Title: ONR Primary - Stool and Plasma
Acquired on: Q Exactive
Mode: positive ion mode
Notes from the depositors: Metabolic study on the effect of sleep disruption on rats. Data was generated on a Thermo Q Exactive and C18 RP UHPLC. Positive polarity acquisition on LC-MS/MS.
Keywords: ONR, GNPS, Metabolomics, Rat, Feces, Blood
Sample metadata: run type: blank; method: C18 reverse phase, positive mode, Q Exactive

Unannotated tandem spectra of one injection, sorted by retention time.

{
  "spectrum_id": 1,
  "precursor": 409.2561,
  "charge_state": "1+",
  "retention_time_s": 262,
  "ions": {"409.262": 100, "369.193": 19, "387.206": 17, "351.216": 9, "123.042": 8, "91.902": 5, "109.910": 5, "286.750": 4, "245.804": 4, "151.913": 4, "74.103": 4, "97.953": 4}
}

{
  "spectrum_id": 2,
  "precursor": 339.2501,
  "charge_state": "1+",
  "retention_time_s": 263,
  "ions": {"339.250": 100, "307.096": 26, "137.059": 10, "279.101": 10, "308.101": 6, "161.059": 6, "321.111": 5, "311.127": 5, "261.091": 5, "247.075": 5, "289.086": 5, "219.080": 5, "321.204": 4, "251.106": 4, "81.070": 3, "105.071": 3, "281.118": 3, "67.055": 3, "133.101": 2, "322.115": 2, "129.160": 2, "148.869": 2, "123.080": 2, "151.038": 2, "95.086": 2, "139.075": 2, "72.978": 2}
}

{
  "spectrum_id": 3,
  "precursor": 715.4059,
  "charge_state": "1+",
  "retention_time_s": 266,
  "ions": {"267.067": 100, "245.047": 63, "285.078": 49, "385.165": 42, "367.156": 33, "349.146": 32, "268.070": 11, "229.051": 9, "386.169": 8, "308.095": 6, "368.160": 6, "263.057": 5, "350.149": 5, "275.056": 5, "257.083": 5, "369.197": 5, "191.069": 4, "286.080": 4, "273.041": 4}
}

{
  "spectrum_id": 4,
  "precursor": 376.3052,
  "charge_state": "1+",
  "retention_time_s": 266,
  "ions": {"352.282": 100, "358.208": 95, "331.190": 89, "132.873": 72, "201.218": 72, "55.055": 70}
}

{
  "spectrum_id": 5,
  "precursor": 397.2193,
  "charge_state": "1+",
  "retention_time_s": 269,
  "ions": {"397.217": 100, "365.103": 19, "379.209": 7, "361.148": 6, "81.071": 6, "276.080": 5, "169.810": 5, "372.198": 5, "192.962": 5, "182.087": 4, "136.108": 4, "51.899": 4}
}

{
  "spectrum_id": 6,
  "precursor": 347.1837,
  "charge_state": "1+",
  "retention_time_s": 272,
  "ions": {"347.183": 100, "329.174": 63, "201.091": 20, "330.177": 7, "301.179": 3, "283.168": 3, "241.158": 3, "227.107": 3}
}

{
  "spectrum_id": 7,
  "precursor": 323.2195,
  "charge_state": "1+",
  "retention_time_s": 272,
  "ions": {"323.219": 100, "305.174": 10, "287.164": 7, "81.070": 6, "139.075": 6, "95.086": 6, "93.070": 6, "305.207": 5, "107.086": 5, "67.055": 5, "259.204": 4, "291.100": 4, "125.096": 4, "99.081": 4, "135.081": 4, "259.166": 4, "123.118": 4, "79.055": 4, "101.078": 4, "52.978": 3, "108.986": 3, "58.062": 3}
}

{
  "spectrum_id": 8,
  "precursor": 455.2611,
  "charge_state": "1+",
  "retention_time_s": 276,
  "ions": {"455.266": 100, "409.255": 43, "410.258": 4, "211.094": 3, "267.120": 3, "381.188": 3, "405.155": 2}
}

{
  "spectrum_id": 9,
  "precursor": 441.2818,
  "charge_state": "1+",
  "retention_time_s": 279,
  "ions": {"125.096": 100, "352.133": 91, "283.150": 63, "269.135": 48, "83.086": 47, "95.085": 43, "290.193": 41, "55.055": 41, "66.906": 33}
}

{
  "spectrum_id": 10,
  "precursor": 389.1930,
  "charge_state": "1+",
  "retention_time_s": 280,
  "ions": {"389.191": 100, "343.187": 17, "345.205": 6, "137.059": 5, "138.064": 5, "104.913": 5, "362.894": 5, "211.204": 4, "246.048": 4, "69.041": 4}
}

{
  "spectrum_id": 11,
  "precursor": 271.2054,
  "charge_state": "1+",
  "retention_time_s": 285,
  "ions": {"271.209": 100, "243.211": 62, "149.096": 60, "159.117": 38, "253.196": 29, "173.132": 29, "165.070": 22, "211.075": 21, "183.081": 19, "109.102": 18, "225.164": 18, "147.117": 17, "215.143": 16, "171.117": 16, "121.101": 15, "155.086": 15, "183.117": 15, "199.148": 14, "197.133": 14, "143.086": 13, "133.101": 13, "145.101": 12, "95.086": 12, "81.071": 12, "119.086": 12, "131.085": 12, "105.070": 11, "213.163": 11}
}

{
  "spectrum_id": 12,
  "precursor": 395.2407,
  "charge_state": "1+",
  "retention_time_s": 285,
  "ions": {"395.243": 100, "312.734": 3, "99.228": 3, "117.544": 3, "135.499": 3, "52.752": 3, "79.756": 2}
}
